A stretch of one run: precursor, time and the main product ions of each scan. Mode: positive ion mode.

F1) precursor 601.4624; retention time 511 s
peak  ProductMz  int
1  117.083  75
2  125.133  52
3  139.112  57
4  211.139  59
5  240.032  60
6  247.222  59
7  251.104  61
8  268.181  57
9  285.049  83
10  319.123  60
11  354.270  57
12  401.305  67
13  472.124  59
14  565.391  73
15  583.440  65
16  599.345  83
17  599.434  85
18  601.457  999

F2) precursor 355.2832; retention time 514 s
peak  ProductMz  int
1  83.081  144
2  197.102  110
3  222.039  82
4  231.151  156
5  335.220  65
6  335.289  79
7  353.200  127
8  353.282  120
9  355.288  999

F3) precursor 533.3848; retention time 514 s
peak  ProductMz  int
1  111.047  29
2  181.101  24
3  209.105  24
4  213.188  23
5  265.122  30
6  279.225  23
7  281.285  22
8  282.284  20
9  289.273  23
10  295.949  34
11  369.241  26
12  411.322  25
13  515.353  23
14  530.391  37
15  531.326  25
16  531.374  92
17  531.417  33
18  533.382  999

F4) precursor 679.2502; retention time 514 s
peak  ProductMz  int
1  175.108  89
2  179.106  89
3  233.194  111
4  278.195  205
5  283.210  101
6  337.104  682
7  338.092  113
8  365.131  999
9  366.151  262
10  379.228  94
11  397.274  94
12  439.199  116
13  495.440  109
14  622.415  114
15  663.471  104
16  677.409  174
17  677.459  371
18  677.546  104

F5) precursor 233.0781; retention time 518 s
peak  ProductMz  int
1  233.006  79
2  233.076  999

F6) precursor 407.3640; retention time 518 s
peak  ProductMz  int
1  91.047  190
2  97.097  221
3  125.063  164
4  149.142  171
5  191.180  250
6  203.187  679
7  204.177  231
8  215.177  322
9  216.213  196
10  225.157  313
11  263.146  209
12  283.227  171
13  335.246  177
14  387.346  168
15  388.409  164
16  405.133  193
17  405.331  291
18  407.368  999

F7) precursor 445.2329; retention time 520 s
peak  ProductMz  int
1  85.058  143
2  109.105  189
3  165.159  117
4  175.158  134
5  191.184  120
6  222.189  117
7  271.262  136
8  315.055  173
9  411.361  230
10  427.347  134
11  429.371  198
12  442.370  120
13  443.241  246
14  443.295  297
15  443.331  196
16  443.435  129
17  443.459  131
18  445.231  999

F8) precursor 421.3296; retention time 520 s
peak  ProductMz  int
1  125.136  169
2  173.131  274
3  187.153  142
4  197.141  165
5  205.182  185
6  207.153  158
7  217.156  999
8  218.161  327
9  237.051  384
10  293.089  151
11  293.115  238
12  317.321  139
13  326.225  155
14  349.147  151
15  367.170  256
16  403.320  185
17  405.376  151
18  419.333  144

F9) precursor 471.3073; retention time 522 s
peak  ProductMz  int
1  83.089  45
2  101.060  35
3  109.090  31
4  125.140  33
5  131.087  28
6  137.094  29
7  147.054  44
8  149.043  29
9  175.015  58
10  180.177  36
11  198.160  39
12  215.116  33
13  245.095  28
14  337.089  26
15  411.330  35
16  413.376  27
17  469.365  86
18  471.308  999

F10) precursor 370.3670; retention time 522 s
peak  ProductMz  int
1  101.033  149
2  123.115  238
3  163.146  122
4  165.131  174
5  239.123  127
6  262.262  75
7  301.260  160
8  317.212  144
9  333.162  97
10  335.313  58
11  352.238  127
12  368.128  194
13  368.274  136
14  368.316  224
15  368.386  89
16  370.363  999

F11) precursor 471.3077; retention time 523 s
peak  ProductMz  int
1  81.065  102
2  139.147  149
3  149.062  91
4  157.108  91
5  175.018  147
6  211.173  117
7  261.155  81
8  295.254  133
9  305.272  103
10  314.296  86
11  321.253  81
12  325.346  75
13  409.355  123
14  413.371  86
15  469.283  81
16  469.326  180
17  469.375  124
18  471.310  999

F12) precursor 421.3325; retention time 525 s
peak  ProductMz  int
1  119.089  29
2  149.028  93
3  152.983  28
4  180.989  84
5  187.145  30
6  203.172  38
7  215.095  31
8  217.150  180
9  218.206  36
10  226.108  40
11  293.110  63
12  295.248  35
13  338.209  30
14  349.170  34
15  367.181  49
16  412.135  29
17  419.333  128
18  421.330  999

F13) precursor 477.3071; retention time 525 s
peak  ProductMz  int
1  93.070  638
2  133.086  421
3  149.068  879
4  165.104  638
5  172.996  506
6  183.054  698
7  183.133  554
8  203.138  734
9  309.280  999
10  324.150  193
11  331.234  554
12  333.210  782
13  337.160  999
14  391.312  361
15  401.266  626
16  424.370  481
17  437.327  205
18  475.366  927

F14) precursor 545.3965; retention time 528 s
peak  ProductMz  int
1  93.070  142
2  172.122  111
3  185.117  346
4  229.195  71
5  233.077  207
6  247.072  71
7  265.106  178
8  271.202  88
9  284.195  111
10  297.263  107
11  307.148  78
12  337.111  71
13  405.198  218
14  405.242  659
15  422.409  82
16  511.417  69
17  543.391  136
18  545.396  999

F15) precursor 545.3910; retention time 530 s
peak  ProductMz  int
1  193.117  110
2  199.180  105
3  227.192  107
4  228.994  78
5  237.054  71
6  247.063  72
7  255.156  105
8  261.103  85
9  265.000  62
10  265.047  136
11  265.084  291
12  280.260  148
13  347.168  107
14  405.219  241
15  407.243  67
16  429.355  76
17  542.417  69
18  545.398  999

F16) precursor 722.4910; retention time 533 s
peak  ProductMz  int
1  225.160  128
2  251.050  174
3  327.074  310
4  383.136  343
5  439.198  502
6  440.205  158
7  495.277  456
8  496.255  149
9  496.290  139
10  551.336  450
11  552.314  196
12  607.398  384
13  608.370  211
14  663.459  999
15  664.454  482
16  665.457  218
17  685.434  701
18  719.492  125

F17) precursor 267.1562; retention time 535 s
peak  ProductMz  int
1  190.164  999

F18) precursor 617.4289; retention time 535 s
peak  ProductMz  int
1  97.110  123
2  123.119  99
3  129.047  92
4  163.038  147
5  167.083  115
6  184.101  87
7  217.066  139
8  277.132  104
9  307.194  113
10  328.272  94
11  333.165  110
12  334.189  89
13  395.347  91
14  411.223  115
15  463.318  104
16  599.450  140
17  615.456  142
18  617.437  999

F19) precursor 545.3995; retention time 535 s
peak  ProductMz  int
1  81.032  218
2  155.104  228
3  169.116  184
4  185.117  422
5  261.112  233
6  261.150  999
7  287.199  223
8  311.267  213
9  325.296  189
10  389.304  204
11  397.331  238
12  405.237  267
13  423.238  179
14  447.345  223
15  505.340  213
16  506.975  194
17  512.439  325
18  543.419  213

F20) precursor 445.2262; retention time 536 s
peak  ProductMz  int
1  137.123  407
2  195.127  267
3  243.108  273
4  249.195  546
5  251.036  407
6  303.263  325
7  317.233  255
8  319.179  267
9  333.068  343
10  384.381  308
11  389.169  999
12  407.418  372
13  411.252  401
14  425.426  331
15  427.313  360
16  443.298  348
17  443.341  918
18  443.384  407

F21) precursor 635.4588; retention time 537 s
peak  ProductMz  int
1  169.102  110
2  186.125  80
3  187.106  74
4  211.098  204
5  213.200  98
6  235.191  98
7  265.159  79
8  280.245  85
9  281.235  79
10  309.277  82
11  337.120  119
12  601.499  101
13  614.555  76
14  617.457  189
15  618.459  141
16  619.439  82
17  633.481  110
18  635.459  999

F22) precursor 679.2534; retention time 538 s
peak  ProductMz  int
1  119.070  122
2  215.137  109
3  234.181  109
4  321.214  136
5  337.071  166
6  337.111  394
7  338.103  107
8  339.193  109
9  365.127  999
10  366.144  240
11  386.344  106
12  395.341  106
13  607.341  102
14  663.440  172
15  676.379  136
16  677.432  120
17  677.506  118
18  677.535  147

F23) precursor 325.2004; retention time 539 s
peak  ProductMz  int
1  136.089  125
2  169.196  123
3  182.074  130
4  290.191  78
5  309.189  103
6  325.199  999

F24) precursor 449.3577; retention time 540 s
peak  ProductMz  int
1  139.052  55
2  177.096  43
3  239.185  78
4  355.339  45
5  357.259  43
6  362.147  14
7  390.161  41
8  429.288  50
9  430.111  54
10  447.250  21
11  447.337  113
12  447.396  50
13  449.354  999

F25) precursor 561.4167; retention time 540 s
peak  ProductMz  int
1  125.074  59
2  133.088  61
3  241.198  67
4  263.244  71
5  265.083  50
6  278.250  58
7  298.278  65
8  331.203  67
9  347.180  71
10  485.299  47
11  521.371  67
12  544.516  84
13  547.455  50
14  558.436  73
15  558.468  55
16  559.299  47
17  559.383  144
18  561.417  999

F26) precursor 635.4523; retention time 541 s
peak  ProductMz  int
1  95.031  33
2  169.124  30
3  199.171  25
4  221.076  28
5  223.111  26
6  243.160  27
7  295.170  29
8  313.302  28
9  325.182  51
10  337.093  38
11  345.173  25
12  479.350  28
13  616.439  24
14  620.548  31
15  632.475  35
16  633.399  26
17  633.438  35
18  635.448  999

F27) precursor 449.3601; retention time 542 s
peak  ProductMz  int
1  85.100  147
2  139.045  95
3  163.111  106
4  167.030  178
5  171.086  113
6  196.137  100
7  253.110  152
8  254.130  134
9  307.180  90
10  333.285  85
11  370.038  90
12  373.313  121
13  411.397  98
14  412.366  126
15  434.192  106
16  447.366  224
17  447.403  219
18  449.358  999

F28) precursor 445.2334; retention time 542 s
peak  ProductMz  int
1  95.084  364
2  132.102  791
3  141.168  471
4  161.134  396
5  167.026  333
6  235.107  276
7  259.046  276
8  265.175  245
9  307.183  490
10  309.255  314
11  310.279  327
12  317.288  339
13  322.209  327
14  411.399  414
15  426.229  257
16  429.337  471
17  443.238  276
18  443.337  999

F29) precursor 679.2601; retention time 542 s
peak  ProductMz  int
1  117.122  81
2  123.110  70
3  135.103  72
4  161.093  91
5  177.155  74
6  200.161  76
7  207.143  84
8  233.085  99
9  267.136  72
10  337.110  401
11  365.138  999
12  366.090  79
13  366.127  223
14  398.388  75
15  663.477  75
16  677.440  82
17  677.476  121
18  677.561  67

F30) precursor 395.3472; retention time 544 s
peak  ProductMz  int
1  85.094  443
2  105.052  565
3  111.119  556
4  123.119  712
5  147.091  469
6  147.115  617
7  148.110  486
8  148.126  495
9  161.135  582
10  171.107  660
11  181.123  504
12  247.232  451
13  273.069  460
14  289.309  469
15  295.161  538
16  337.102  816
17  377.233  469
18  377.314  999

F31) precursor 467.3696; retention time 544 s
peak  ProductMz  int
1  122.111  826
2  133.096  629
3  141.126  432
4  161.129  617
5  176.143  580
6  177.097  543
7  181.994  654
8  195.131  493
9  198.227  518
10  224.064  999
11  227.180  530
12  228.178  691
13  263.191  605
14  299.298  678
15  392.214  444
16  449.454  629
17  450.377  444
18  465.389  765

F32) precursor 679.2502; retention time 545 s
peak  ProductMz  int
1  101.065  64
2  125.093  93
3  135.119  56
4  167.133  78
5  199.164  130
6  243.079  59
7  243.177  93
8  283.203  70
9  337.100  310
10  338.098  104
11  365.133  999
12  366.138  215
13  404.291  79
14  551.297  71
15  641.427  93
16  662.506  66
17  677.501  114
18  677.560  62

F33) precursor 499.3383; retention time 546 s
peak  ProductMz  int
1  125.065  40
2  185.120  39
3  239.118  35
4  241.267  55
5  257.210  33
6  261.124  33
7  263.217  45
8  268.231  31
9  366.122  31
10  402.436  60
11  428.321  37
12  439.352  32
13  483.389  32
14  496.423  54
15  497.270  47
16  497.407  199
17  497.577  55
18  499.335  999

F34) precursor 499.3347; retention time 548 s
peak  ProductMz  int
1  95.082  84
2  185.116  63
3  185.160  43
4  190.945  53
5  215.081  45
6  223.125  63
7  253.163  60
8  317.252  73
9  338.090  35
10  415.230  30
11  421.803  15
12  461.375  47
13  475.411  67
14  482.457  54
15  491.881  17
16  496.394  52
17  497.412  165
18  499.335  999

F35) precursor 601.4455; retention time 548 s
peak  ProductMz  int
1  99.080  95
2  154.163  85
3  183.119  79
4  279.240  105
5  286.131  101
6  317.094  86
7  317.175  657
8  318.172  68
9  319.225  67
10  411.359  999
11  412.365  431
12  413.382  132
13  531.418  88
14  541.404  66
15  581.569  85
16  599.439  156
17  599.477  127
18  599.527  93

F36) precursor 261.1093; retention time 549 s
peak  ProductMz  int
1  260.108  62
2  261.059  126
3  261.112  999

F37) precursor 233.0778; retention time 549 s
peak  ProductMz  int
1  233.078  999
2  233.167  75
3  233.416  36

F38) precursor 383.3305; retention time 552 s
peak  ProductMz  int
1  95.087  67
2  97.067  55
3  109.104  39
4  149.097  51
5  155.142  42
6  162.104  56
7  175.112  151
8  215.147  55
9  229.190  47
10  247.244  48
11  267.015  41
12  269.189  52
13  273.726  43
14  313.281  53
15  364.275  48
16  366.078  47
17  381.271  120
18  383.331  999

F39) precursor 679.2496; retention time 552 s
peak  ProductMz  int
1  101.073  83
2  163.107  40
3  199.161  61
4  223.187  41
5  229.159  44
6  238.198  48
7  280.170  42
8  337.105  399
9  338.106  158
10  339.098  41
11  365.136  999
12  366.120  105
13  415.357  51
14  644.427  48
15  663.379  44
16  676.542  40
17  677.521  49

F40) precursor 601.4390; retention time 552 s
peak  ProductMz  int
1  163.080  65
2  173.105  64
3  205.198  95
4  230.973  64
5  316.147  106
6  317.171  977
7  318.176  275
8  319.158  86
9  319.198  70
10  337.096  84
11  365.142  106
12  411.286  120
13  411.363  673
14  412.362  86
15  492.389  76
16  598.484  107
17  599.475  74
18  601.445  999

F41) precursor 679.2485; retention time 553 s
peak  ProductMz  int
1  168.062  48
2  218.199  50
3  239.165  68
4  241.103  51
5  247.220  48
6  249.130  55
7  266.261  60
8  267.123  49
9  309.259  52
10  337.104  461
11  338.107  81
12  365.133  999
13  366.114  70
14  366.142  216
15  411.265  48
16  676.625  71
17  677.489  79
18  677.544  71

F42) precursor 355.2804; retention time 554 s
peak  ProductMz  int
1  222.051  36
2  240.034  58
3  295.039  81
4  336.363  83
5  338.361  101
6  355.279  999

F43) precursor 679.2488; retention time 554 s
peak  ProductMz  int
1  129.096  61
2  164.152  60
3  173.002  68
4  217.160  69
5  232.210  75
6  255.165  71
7  261.134  73
8  283.219  94
9  337.107  458
10  338.109  314
11  365.139  999
12  366.105  201
13  366.135  193
14  393.374  80
15  474.311  61
16  481.320  96
17  537.433  64
18  677.424  70

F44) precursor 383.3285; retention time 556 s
peak  ProductMz  int
1  80.950  55
2  107.047  74
3  135.114  59
4  175.111  63
5  185.135  37
6  245.187  43
7  252.811  19
8  311.242  33
9  312.313  54
10  327.089  46
11  343.196  42
12  366.362  52
13  381.357  140
14  383.331  999

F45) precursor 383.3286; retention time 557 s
peak  ProductMz  int
1  99.970  54
2  111.123  81
3  119.077  126
4  149.083  50
5  178.118  51
6  188.122  47
7  199.146  53
8  213.153  59
9  223.148  50
10  229.159  52
11  231.157  40
12  244.211  58
13  247.247  107
14  365.182  45
15  365.306  40
16  381.265  60
17  381.366  58
18  383.327  999

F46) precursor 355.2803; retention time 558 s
peak  ProductMz  int
1  165.126  91
2  169.198  53
3  222.059  104
4  223.069  47
5  295.055  81
6  317.135  47
7  335.314  74
8  336.311  49
9  337.277  40
10  338.353  73
11  353.317  51
12  355.279  999

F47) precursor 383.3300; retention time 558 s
peak  ProductMz  int
1  97.086  207
2  130.159  169
3  133.093  195
4  179.152  180
5  200.130  244
6  213.132  192
7  213.168  192
8  233.164  150
9  312.321  203
10  337.811  199
11  338.343  210
12  364.316  143
13  365.193  116
14  367.107  143
15  368.332  120
16  381.355  158
17  381.759  98
18  383.330  999

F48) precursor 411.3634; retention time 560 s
peak  ProductMz  int
1  95.084  185
2  125.120  137
3  159.110  306
4  161.119  215
5  173.085  169
6  206.208  143
7  221.193  111
8  225.164  260
9  231.210  199
10  252.201  133
11  284.165  104
12  285.255  156
13  297.223  205
14  318.217  120
15  334.276  49
16  395.371  290
17  409.351  713
18  411.357  999

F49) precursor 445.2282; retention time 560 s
peak  ProductMz  int
1  113.125  148
2  149.024  197
3  176.097  227
4  179.051  206
5  271.242  120
6  291.155  160
7  295.134  178
8  305.206  135
9  332.241  169
10  337.100  132
11  345.162  111
12  384.336  114
13  387.286  206
14  404.970  126
15  428.254  148
16  443.325  692
17  443.378  157
18  445.234  999

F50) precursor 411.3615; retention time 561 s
peak  ProductMz  int
1  125.095  411
2  141.165  402
3  146.108  448
4  173.091  476
5  175.102  299
6  178.173  672
7  187.142  458
8  239.180  476
9  269.185  308
10  297.154  523
11  307.327  709
12  313.825  429
13  393.381  140
14  395.368  738
15  409.312  187
16  409.357  999
17  409.399  224

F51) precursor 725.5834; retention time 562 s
peak  ProductMz  int
1  149.134  46
2  153.074  56
3  171.064  47
4  217.200  51
5  224.166  60
6  249.154  46
7  279.165  57
8  283.265  73
9  305.849  46
10  321.700  46
11  337.099  55
12  429.297  54
13  443.307  49
14  553.388  47
15  686.366  53
16  722.525  58
17  723.567  441
18  725.583  999

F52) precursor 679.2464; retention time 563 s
peak  ProductMz  int
1  283.265  136
2  337.068  150
3  337.103  273
4  338.075  71
5  338.112  131
6  365.137  999
7  366.142  380
8  405.353  42
9  551.306  40
10  663.454  42
11  676.607  121
12  677.400  92
13  677.488  90
14  677.546  131

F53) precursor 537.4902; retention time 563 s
peak  ProductMz  int
1  81.056  596
2  95.066  614
3  121.104  500
4  157.114  526
5  179.139  429
6  189.120  386
7  195.164  351
8  201.002  368
9  235.124  500
10  239.194  438
11  264.249  526
12  282.279  368
13  318.774  999
14  337.116  535
15  365.331  570
16  407.366  368
17  535.266  342
18  535.469  920

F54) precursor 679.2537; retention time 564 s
peak  ProductMz  int
1  283.261  351
2  284.270  62
3  287.175  41
4  337.108  465
5  338.106  110
6  365.003  50
7  365.137  999
8  366.140  246
9  367.116  51
10  432.357  40
11  663.446  44
12  676.456  61
13  676.609  89
14  677.499  112
15  677.538  206
16  677.614  128

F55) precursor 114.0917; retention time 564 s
peak  ProductMz  int
1  96.079  107
2  114.090  999

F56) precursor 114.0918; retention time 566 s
peak  ProductMz  int
1  113.058  85
2  114.089  999
3  114.115  177
4  114.559  30

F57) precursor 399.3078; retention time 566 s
peak  ProductMz  int
1  96.063  137
2  101.066  227
3  169.052  155
4  213.161  137
5  289.242  120
6  289.275  113
7  336.992  158
8  337.106  323
9  361.954  93
10  380.398  130
11  380.823  189
12  382.394  117
13  383.345  323
14  397.273  89
15  397.324  429
16  397.371  302
17  399.304  999

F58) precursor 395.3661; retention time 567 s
peak  ProductMz  int
1  109.108  178
2  111.118  231
3  133.102  283
4  143.088  234
5  145.102  140
6  157.102  210
7  175.149  166
8  201.160  126
9  227.207  131
10  233.224  169
11  234.185  158
12  243.210  158
13  255.204  152
14  313.245  166
15  337.101  225
16  377.311  140
17  377.341  161
18  395.362  999

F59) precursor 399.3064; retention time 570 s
peak  ProductMz  int
1  161.094  105
2  163.072  100
3  165.172  177
4  212.157  198
5  299.162  131
6  300.258  72
7  337.068  95
8  338.089  149
9  351.310  92
10  354.968  123
11  361.001  95
12  380.344  103
13  382.075  123
14  397.311  198
15  397.345  419
16  399.306  999

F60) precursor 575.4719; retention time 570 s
peak  ProductMz  int
1  97.015  552
2  111.120  439
3  165.096  577
4  203.135  487
5  215.128  414
6  235.135  430
7  262.093  666
8  279.114  463
9  283.233  650
10  283.265  471
11  319.213  999
12  321.261  430
13  337.087  577
14  337.114  699
15  366.112  455
16  397.341  520
17  555.419  455
18  561.538  439

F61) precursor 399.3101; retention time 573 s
peak  ProductMz  int
1  173.103  95
2  190.009  70
3  247.236  74
4  337.110  60
5  339.212  89
6  397.258  114
7  397.320  132
8  399.312  999

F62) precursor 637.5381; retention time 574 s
peak  ProductMz  int
1  151.100  63
2  173.987  49
3  183.135  58
4  292.106  50
5  313.314  50
6  325.156  90
7  325.202  183
8  337.104  120
9  338.108  47
10  421.291  51
11  599.464  72
12  600.468  52
13  617.609  70
14  633.489  57
15  634.509  54
16  635.372  65
17  635.505  253
18  637.532  999

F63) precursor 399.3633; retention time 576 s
peak  ProductMz  int
1  91.053  372
2  97.074  518
3  109.056  284
4  111.113  656
5  177.103  401
6  177.125  277
7  177.159  321
8  213.146  270
9  215.186  372
10  217.161  401
11  233.235  343
12  259.209  270
13  299.163  270
14  363.219  306
15  381.336  459
16  397.273  532
17  397.355  540
18  397.384  999

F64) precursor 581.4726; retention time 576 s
peak  ProductMz  int
1  125.133  297
2  193.118  172
3  203.143  152
4  265.190  150
5  267.127  142
6  281.240  215
7  298.243  192
8  308.301  157
9  315.270  155
10  379.267  145
11  395.361  302
12  396.380  145
13  411.374  365
14  412.361  187
15  413.371  190
16  577.402  140
17  579.460  275
18  581.467  999

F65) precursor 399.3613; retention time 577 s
peak  ProductMz  int
1  145.105  196
2  149.130  119
3  163.116  296
4  177.123  98
5  191.179  139
6  201.163  175
7  249.226  119
8  255.208  169
9  290.686  116
10  304.287  205
11  328.915  65
12  338.266  258
13  339.114  240
14  343.336  142
15  379.329  142
16  384.113  172
17  397.383  190
18  399.366  999

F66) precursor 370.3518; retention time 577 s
peak  ProductMz  int
1  93.072  251
2  95.090  389
3  107.084  284
4  125.122  259
5  135.116  405
6  147.118  644
7  161.137  355
8  175.137  280
9  176.140  272
10  177.144  280
11  179.172  251
12  189.150  284
13  231.210  476
14  243.132  334
15  243.210  267
16  259.245  313
17  261.253  263
18  370.356  999

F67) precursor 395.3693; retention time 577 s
peak  ProductMz  int
1  109.098  137
2  119.082  207
3  149.136  196
4  159.103  126
5  167.025  226
6  174.136  137
7  199.144  178
8  221.198  152
9  290.300  130
10  310.356  178
11  329.339  204
12  337.104  511
13  373.202  252
14  377.307  133
15  393.313  237
16  393.355  266
17  393.439  137
18  395.371  999

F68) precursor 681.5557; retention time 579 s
peak  ProductMz  int
1  167.152  48
2  203.135  50
3  221.151  50
4  283.257  39
5  284.276  36
6  309.242  40
7  337.108  237
8  338.105  103
9  363.232  35
10  365.049  44
11  365.130  630
12  366.073  56
13  366.136  156
14  401.234  48
15  423.368  47
16  644.461  48
17  679.540  57
18  681.557  999

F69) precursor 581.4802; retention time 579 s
peak  ProductMz  int
1  227.190  218
2  233.222  214
3  250.248  191
4  259.209  209
5  262.254  999
6  262.986  214
7  263.199  200
8  263.249  325
9  279.236  195
10  282.241  228
11  299.257  200
12  311.085  200
13  327.206  218
14  539.450  246
15  544.500  265
16  562.521  990
17  563.529  869
18  579.453  614

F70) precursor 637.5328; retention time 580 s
peak  ProductMz  int
1  151.073  55
2  181.065  54
3  189.161  47
4  231.123  69
5  251.128  56
6  284.213  47
7  284.251  49
8  299.211  50
9  325.162  49
10  325.197  65
11  336.980  57
12  337.108  90
13  381.297  63
14  397.331  50
15  599.454  49
16  635.488  143
17  635.538  75
18  637.529  999

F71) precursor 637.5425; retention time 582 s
peak  ProductMz  int
1  135.111  39
2  213.066  46
3  234.182  61
4  250.258  58
5  325.198  76
6  337.117  95
7  366.127  37
8  374.301  34
9  413.362  44
10  458.330  38
11  473.243  54
12  519.514  35
13  618.554  44
14  621.451  40
15  635.465  71
16  635.511  55
17  635.552  56
18  637.535  999

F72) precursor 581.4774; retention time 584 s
peak  ProductMz  int
1  95.091  78
2  173.128  105
3  183.168  167
4  225.171  89
5  262.249  470
6  271.128  112
7  280.263  147
8  426.349  99
9  544.494  208
10  559.322  87
11  562.522  430
12  563.532  186
13  564.485  99
14  564.541  80
15  579.431  114
16  579.470  172
17  579.515  112
18  581.475  999

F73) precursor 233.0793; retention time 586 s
peak  ProductMz  int
1  192.086  112
2  233.079  999

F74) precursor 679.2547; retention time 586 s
peak  ProductMz  int
1  151.125  48
2  165.130  44
3  251.860  49
4  283.223  96
5  283.257  290
6  323.264  45
7  335.172  44
8  337.109  513
9  338.114  142
10  365.132  999
11  366.132  401
12  367.137  43
13  369.371  46
14  425.347  107
15  676.574  108
16  676.612  108
17  677.498  99
18  677.548  57

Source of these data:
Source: Homo sapiens
Mass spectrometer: maXis
Study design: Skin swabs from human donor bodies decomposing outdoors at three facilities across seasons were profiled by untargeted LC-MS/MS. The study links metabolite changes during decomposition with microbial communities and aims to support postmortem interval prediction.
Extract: 80% methanol
Method: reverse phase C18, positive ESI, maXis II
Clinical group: deceased
Treatment: decomposition of donor body outdoors
Material: skin swab
Title: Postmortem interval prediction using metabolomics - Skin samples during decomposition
